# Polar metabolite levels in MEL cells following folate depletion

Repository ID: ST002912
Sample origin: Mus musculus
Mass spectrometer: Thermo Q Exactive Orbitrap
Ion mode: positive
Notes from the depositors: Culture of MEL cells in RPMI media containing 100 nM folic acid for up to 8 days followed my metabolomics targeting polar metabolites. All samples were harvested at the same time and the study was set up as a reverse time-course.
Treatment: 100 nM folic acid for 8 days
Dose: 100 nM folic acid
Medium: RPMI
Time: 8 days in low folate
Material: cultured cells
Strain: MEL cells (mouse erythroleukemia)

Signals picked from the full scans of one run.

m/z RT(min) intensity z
522.988 12.48 3.5e5 1
521.938 12.48 1.3e5 -
404.025 12.50 2.6e5 -
546.987 12.50 2.2e5 1
527.942 12.50 2.2e5 1
543.919 12.50 5.5e4 -
185.128 12.62 1.7e5 -
744.680 12.62 1.3e5 -
330.073 12.62 6.4e4 -
369.249 12.66 5.8e5 1
276.195 12.66 5.2e5 1
172.133 12.66 3.3e5 1
115.087 12.66 3.2e5 -
202.647 12.66 3.0e5 2
744.770 12.66 1.3e5 -
744.861 12.66 9.3e4 -
247.166 12.66 8.8e4 -
744.498 12.66 7.2e4 -
70.065 12.66 6.1e4 -
200.128 12.66 5.5e4 -
404.286 12.70 1.1e5 1
744.589 12.70 9.8e4 -
412.928 12.71 7.0e4 1
390.959 12.73 3.4e5 -
179.128 12.73 2.6e5 2
407.985 12.73 2.0e5 1
453.955 12.73 1.8e5 -
424.102 12.73 7.4e4 -
412.941 12.73 6.7e4 -
988.704 12.85 8.1e4 -
142.948 12.85 5.1e4 -
189.135 12.89 1.2e5 -
213.639 12.89 5.2e4 -
162.132 12.93 5.8e5 1
328.057 12.93 3.0e5 1
340.063 12.93 2.8e5 1
234.077 12.93 7.6e4 -
988.763 12.93 6.9e4 -
243.157 12.97 2.9e5 -
526.998 13.01 2.8e5 1
548.967 13.03 2.9e5 1
243.659 13.05 5.1e4 -
321.912 13.07 1.2e5 -
372.035 13.07 9.8e4 -
422.036 13.10 7.3e4 -
364.065 13.13 5.2e4 -
128.107 13.15 3.5e5 -
586.994 13.15 3.2e5 1
562.993 13.15 3.1e5 -
598.068 13.15 2.8e5 1
405.009 13.15 2.6e5 -
246.060 13.15 1.0e5 -
152.057 13.15 1.0e5 -
583.925 13.15 6.9e4 -
581.004 13.15 6.1e4 -
603.024 13.15 5.8e4 -
444.031 13.15 2.1e5 1
567.947 13.17 1.8e5 1
561.944 13.17 1.8e5 -
585.959 13.17 8.5e4 -
709.968 13.17 5.3e4 -
172.097 13.17 5.2e4 -
659.593 13.20 7.4e4 -
127.061 13.22 1.3e5 -
659.671 13.22 1.1e5 -
952.520 13.22 8.3e4 -
857.769 13.22 7.2e4 -
779.336 13.25 3.0e5 -
164.067 13.25 1.3e5 -
952.409 13.25 1.0e5 -
151.096 13.25 8.4e4 -
405.970 13.25 6.3e4 -
247.093 13.27 1.0e5 -
477.063 13.27 1.0e5 1
368.082 13.27 7.5e4 -
124.041 13.27 5.3e4 -
659.748 13.32 2.0e5 -
499.987 13.32 8.0e4 -
198.001 13.32 5.5e4 -
779.244 13.35 1.4e5 -
714.309 13.35 7.6e4 -
659.593 13.35 6.5e4 -
857.669 13.37 1.4e5 -
659.979 13.37 1.0e5 -
714.475 13.42 6.3e5 -
779.700 13.42 4.4e5 -
715.060 13.42 3.9e5 -
715.143 13.42 1.9e5 -
659.902 13.42 9.9e4 -
379.918 13.42 6.0e4 -
255.097 13.45 2.6e5 -
857.368 13.45 2.2e5 -
857.469 13.45 2.0e5 -
715.226 13.45 1.4e5 -
952.633 13.45 6.7e4 -
857.569 13.47 1.6e5 -
779.518 13.50 6.1e5 -
779.882 13.50 3.0e5 -
714.392 13.50 2.8e5 -
779.974 13.50 1.6e5 -
780.064 13.50 7.2e4 -
835.156 13.52 7.9e4 -
952.521 13.52 7.3e4 -
709.887 13.52 6.3e4 -
714.976 13.57 4.6e5 -
933.346 13.57 1.6e5 -
933.522 13.57 1.5e5 -
659.825 13.57 1.4e5 -
991.555 13.57 1.1e5 -
779.609 13.60 5.3e5 -
779.791 13.60 3.7e5 -
167.154 13.60 2.1e5 -
991.618 13.60 1.4e5 -
835.311 13.60 1.2e5 -
933.169 13.60 8.9e4 -
933.463 13.62 2.0e5 -
857.268 13.62 1.9e5 -
933.581 13.62 1.4e5 -
991.490 13.62 9.7e4 2
881.660 13.62 9.2e4 -
171.186 13.62 8.0e4 -
933.405 13.65 1.9e5 -
793.545 13.65 1.4e5 -
212.212 13.65 1.4e5 -
991.868 13.65 1.3e5 -
186.124 13.65 5.9e4 -
216.632 13.65 5.3e4 -
145.985 13.65 5.2e4 -
835.257 13.67 1.5e5 -
793.595 13.67 1.4e5 -
793.745 13.67 1.1e5 -
881.717 13.67 8.0e4 -
149.013 13.67 6.1e4 -
779.427 13.70 4.2e5 -
755.994 13.70 8.7e4 -
103.955 13.70 6.5e4 -
561.961 13.70 5.9e4 -
793.395 13.72 1.3e5 -
539.993 13.72 7.5e4 -
191.077 13.72 7.1e4 -
793.348 13.72 6.4e4 -
258.110 13.72 5.4e4 -
218.186 13.75 4.2e5 1
154.124 13.75 1.7e5 -
933.286 13.75 1.5e5 -
835.153 13.75 8.9e4 -
169.094 13.75 8.5e4 -
84.081 13.77 1.5e5 -
835.362 13.77 1.4e5 -
991.617 13.77 1.0e5 -
835.100 13.77 9.9e4 -
129.102 13.77 8.0e4 -
199.091 13.77 5.5e4 -
128.071 13.80 1.6e5 -
835.414 13.80 1.4e5 -
793.644 13.80 1.4e5 -
933.640 13.80 1.3e5 -
835.470 13.80 8.3e4 -
90.095 13.80 8.3e4 -
991.429 13.82 7.7e4 -
131.090 13.82 5.5e4 -
991.677 13.90 1.4e5 -
156.149 13.90 7.4e4 -
991.803 13.92 1.0e5 -
144.927 13.92 6.1e4 -
185.165 13.95 7.8e4 -
536.008 13.95 7.5e4 1
540.950 13.95 5.6e4 1
780.063 13.95 5.2e4 -
197.017 13.97 7.7e4 -
933.284 14.02 9.9e4 -
835.204 14.02 5.7e4 -
162.929 14.05 6.3e4 -
857.670 14.07 8.1e4 -
70.065 14.12 1.6e5 -
153.051 14.12 6.2e4 -
124.041 14.12 6.1e4 -
175.109 14.15 3.1e5 -
175.126 14.15 2.2e5 -
175.180 14.15 9.6e4 -
175.126 14.17 4.6e5 -
933.402 14.17 1.8e5 -
148.097 14.17 7.0e4 -
793.494 14.19 1.0e5 -
228.232 14.19 6.4e4 -
714.976 14.22 2.6e5 -
215.223 14.22 1.1e5 -
175.134 14.22 9.2e4 -
219.189 14.22 6.1e4 -
269.136 14.22 5.2e4 -
120.102 14.24 5.3e4 -
203.223 14.27 2.3e5 -
235.057 14.27 9.8e4 -
247.176 14.27 8.3e4 -
70.065 14.29 4.1e5 -
779.790 14.29 1.3e5 -
253.096 14.29 8.6e4 -
87.092 14.29 8.1e4 -
175.106 14.32 1.8e5 -
175.195 14.32 1.4e5 -
